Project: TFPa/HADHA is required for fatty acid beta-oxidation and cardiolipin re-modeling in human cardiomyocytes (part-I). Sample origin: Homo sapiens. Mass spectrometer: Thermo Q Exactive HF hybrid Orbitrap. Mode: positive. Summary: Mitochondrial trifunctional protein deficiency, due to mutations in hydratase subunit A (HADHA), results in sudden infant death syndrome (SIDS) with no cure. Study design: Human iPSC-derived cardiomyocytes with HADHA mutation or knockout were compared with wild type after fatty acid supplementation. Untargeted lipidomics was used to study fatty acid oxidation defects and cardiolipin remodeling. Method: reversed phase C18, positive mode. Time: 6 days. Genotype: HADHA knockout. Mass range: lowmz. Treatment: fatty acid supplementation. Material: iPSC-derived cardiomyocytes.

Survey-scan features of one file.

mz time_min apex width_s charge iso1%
195.889 4.84 4.5e6 4 - -
762.528 4.84 3.7e6 8 - -
195.895 4.84 2.8e6 4 - -
804.551 4.85 6.2e6 5 1 61
723.515 4.85 5.8e6 4 1 33
722.512 4.87 1.2e7 4 - -
812.543 4.88 1.0e7 4 1 51
603.534 4.88 3.7e6 3 1 45
880.591 4.88 3.3e6 3 1 59
830.566 4.88 2.6e6 3 1 42
766.559 4.89 5.1e6 4 1 48
808.585 4.90 2.6e8 4 1 49
577.518 4.90 7.0e6 3 1 43
202.142 4.90 2.7e6 4 - -
838.559 4.91 1.5e7 4 1 53
736.585 4.91 4.1e6 4 1 58
758.569 4.92 1.9e9 4 1 46
189.639 4.92 2.0e7 4 - -
189.644 4.92 1.3e7 4 - -
748.528 4.92 1.1e7 5 1 69
717.590 4.92 1.0e7 4 1 42
189.889 4.92 9.0e6 4 - -
189.895 4.92 5.6e6 4 - -
184.073 4.92 3.8e6 4 - -
780.551 4.95 8.8e6 5 1 48
788.543 4.96 1.0e7 5 1 49
834.600 4.98 1.2e7 7 1 51
740.522 4.99 4.1e7 3 1 48
196.393 4.99 3.5e6 4 - -
784.585 5.00 6.9e8 4 1 50
806.566 5.00 9.9e6 4 1 53
720.554 5.00 9.6e6 4 1 41
196.143 5.00 7.3e6 4 2 12
196.148 5.00 4.6e6 4 2 12
766.539 5.06 1.1e8 3 1 51
149.023 5.06 1.6e7 7 - -
692.559 5.06 6.1e6 3 1 42
509.504 5.06 4.1e6 3 1 39
629.550 5.06 3.8e6 4 1 50
906.606 5.06 3.8e6 4 1 49
766.574 5.07 1.3e8 4 1 51
746.569 5.07 1.7e7 5 1 46
716.522 5.09 1.6e7 4 1 42
792.553 5.09 6.0e6 5 1 52
748.527 5.11 1.1e7 4 1 49
149.023 5.12 1.6e7 3 - -
838.559 5.12 2.8e6 4 1 49
814.559 5.13 2.2e7 4 1 48
716.559 5.13 5.8e6 5 1 46
430.380 5.13 1.7e7 4 1 42
429.372 5.13 9.3e6 4 - -
280.162 5.13 5.0e6 21 - -
792.590 5.14 7.7e7 4 1 52
796.584 5.14 4.1e6 3 1 54
810.600 5.15 6.8e7 4 1 50
742.538 5.15 2.7e7 4 1 47
774.543 5.15 4.9e6 4 1 47
768.590 5.18 1.3e8 3 1 50
742.574 5.18 5.1e7 3 1 48
186.058 5.18 5.4e6 16 - -
790.572 5.18 4.7e6 3 1 50
818.605 5.18 3.7e6 4 1 54
718.574 5.19 6.1e6 9 - -
130.159 5.20 2.0e7 157 1 9
149.023 5.20 1.7e7 6 - -
860.616 5.21 2.9e6 5 1 60
753.588 5.22 4.9e6 3 1 46
719.578 5.22 2.7e6 8 - -
629.550 5.23 7.7e6 4 1 54
906.606 5.23 7.1e6 4 1 52
772.584 5.23 7.1e6 4 1 47
889.579 5.23 3.0e6 4 1 42
794.605 5.24 6.9e7 4 1 53
731.606 5.24 3.8e8 4 1 46
182.898 5.24 3.9e6 4 - -
182.903 5.24 2.7e6 4 - -
820.621 5.25 3.0e6 4 1 57
810.600 5.26 7.6e7 5 1 52
784.585 5.27 1.1e8 4 1 49
724.528 5.28 2.5e8 4 1 46
744.589 5.28 2.9e7 4 1 50
834.599 5.28 2.7e6 5 1 52
734.570 5.30 1.1e9 4 1 44
183.639 5.30 1.2e7 4 2 11
840.574 5.30 1.0e7 5 1 54
183.644 5.30 7.2e6 4 2 11
183.890 5.30 5.3e6 4 - -
753.552 5.30 4.6e6 5 1 18
756.551 5.30 3.8e6 4 1 42
183.895 5.30 3.1e6 4 - -
769.556 5.30 2.7e6 4 1 26
750.543 5.33 1.9e8 5 1 48
768.552 5.33 5.7e6 5 - -
836.616 5.34 1.1e7 4 1 39
770.604 5.34 7.4e6 4 1 40
757.622 5.34 4.6e6 3 1 39
776.558 5.35 8.8e6 4 1 53
783.571 5.36 2.6e6 6 - -
760.585 5.38 2.3e9 4 1 47
190.143 5.38 2.4e7 4 2 13
190.393 5.38 1.1e7 4 - -
700.528 5.38 1.0e7 4 1 52
184.073 5.38 6.2e6 3 - -
782.566 5.38 5.3e6 6 - -
190.148 5.39 1.6e7 4 2 12
190.399 5.39 7.4e6 4 - -
790.558 5.43 4.9e7 4 1 47
579.534 5.43 1.5e7 3 1 44
768.578 5.43 1.0e7 3 1 40
810.600 5.44 1.7e8 5 1 52
742.538 5.44 4.7e6 4 1 42
158.027 5.44 9.6e6 6 1 6
141.000 5.44 3.6e6 9 - -
787.604 5.47 2.7e8 9 - -
786.601 5.48 5.5e8 9 - -
788.606 5.48 7.2e7 9 1 20
836.616 5.48 2.2e7 3 1 56
733.622 5.48 6.7e6 3 1 45
196.647 5.48 5.9e6 9 - -
770.605 5.48 4.7e6 8 - -
738.543 5.48 4.1e6 3 1 52
196.652 5.48 3.6e6 9 2 13
692.522 5.48 3.5e6 4 1 40
196.897 5.48 2.8e6 9 - -
538.519 5.49 1.3e7 3 1 37
748.585 5.49 6.6e6 4 1 45
794.568 5.49 5.6e6 4 1 56
520.509 5.49 4.0e6 3 1 37
473.399 5.52 6.9e6 4 1 37
490.425 5.53 3.5e7 4 1 33
768.590 5.53 8.6e6 4 1 52
560.503 5.53 3.6e6 4 1 42
808.582 5.55 9.4e6 7 1 48
812.616 5.55 4.9e7 5 1 49
718.538 5.55 4.6e7 3 1 41
794.605 5.55 9.8e6 8 1 52
726.543 5.55 9.3e6 4 1 44
149.023 5.56 1.6e7 9 - -
738.543 5.59 3.7e6 5 1 47
718.574 5.61 7.5e7 4 1 44
768.554 5.61 2.3e8 4 1 48
796.620 5.62 1.4e7 7 - -
748.585 5.62 6.3e6 4 1 47
744.554 5.64 4.2e7 4 1 47
794.568 5.64 1.4e7 4 1 55
797.624 5.64 7.4e6 7 1 27
744.590 5.66 9.9e7 4 1 48
720.590 5.69 1.5e8 5 1 43
742.572 5.69 3.9e6 3 1 42
822.636 5.69 2.7e6 5 1 56
834.598 5.69 2.6e6 5 1 58
794.606 5.71 2.6e7 4 1 52
774.600 5.71 1.6e7 4 1 51
538.539 5.71 9.3e6 4 - -
746.606 5.73 1.7e8 5 1 47
812.616 5.73 1.4e8 4 1 50
752.558 5.73 9.9e7 4 1 48
770.605 5.73 3.3e7 4 1 46
537.535 5.73 2.6e7 4 - -
726.543 5.73 2.3e7 4 1 46
149.023 5.73 2.2e7 11 - -
624.640 5.73 5.0e6 4 1 46
776.558 5.73 4.4e6 4 1 44
820.621 5.73 3.5e6 4 1 56
532.439 5.73 3.1e6 5 1 35
842.590 5.75 8.9e6 5 - -
749.615 5.75 3.4e6 5 - -
778.574 5.77 6.7e6 5 1 52
843.594 5.77 4.5e6 6 1 30
853.378 5.77 3.0e6 4 1 54
149.023 5.78 2.1e7 2 - -
768.588 5.78 3.1e6 5 1 51
796.621 5.81 1.7e7 5 1 51
676.528 5.81 6.2e6 4 1 44
574.517 5.83 5.3e6 4 1 38
663.454 5.83 2.6e7 4 1 45
750.558 5.83 2.2e7 4 1 50
552.535 5.83 2.0e7 4 1 36
772.621 5.83 1.2e7 5 1 51
680.480 5.83 1.2e7 4 1 47
764.574 5.83 9.1e6 4 1 53
534.524 5.83 7.3e6 4 1 38
708.512 5.83 4.8e6 3 1 52
149.023 5.84 1.9e7 2 - -
724.525 5.85 3.2e6 3 1 50
702.543 5.87 5.3e7 5 1 45
149.023 5.89 2.1e7 3 - -
812.616 5.89 4.0e7 5 1 52
770.569 5.89 1.4e7 5 1 48
838.632 5.89 1.3e7 5 1 53
752.559 5.91 1.2e8 4 1 48
759.637 5.91 7.5e7 4 1 50
785.653 5.91 1.6e7 4 1 55
149.023 5.92 2.4e7 3 - -
778.574 5.92 1.6e7 4 1 50
774.540 5.92 2.9e6 5 1 47
728.559 5.94 2.2e7 4 1 46
762.600 5.94 2.0e8 4 1 46
163.133 5.96 3.4e6 76 - -
811.668 5.98 3.4e7 4 1 54
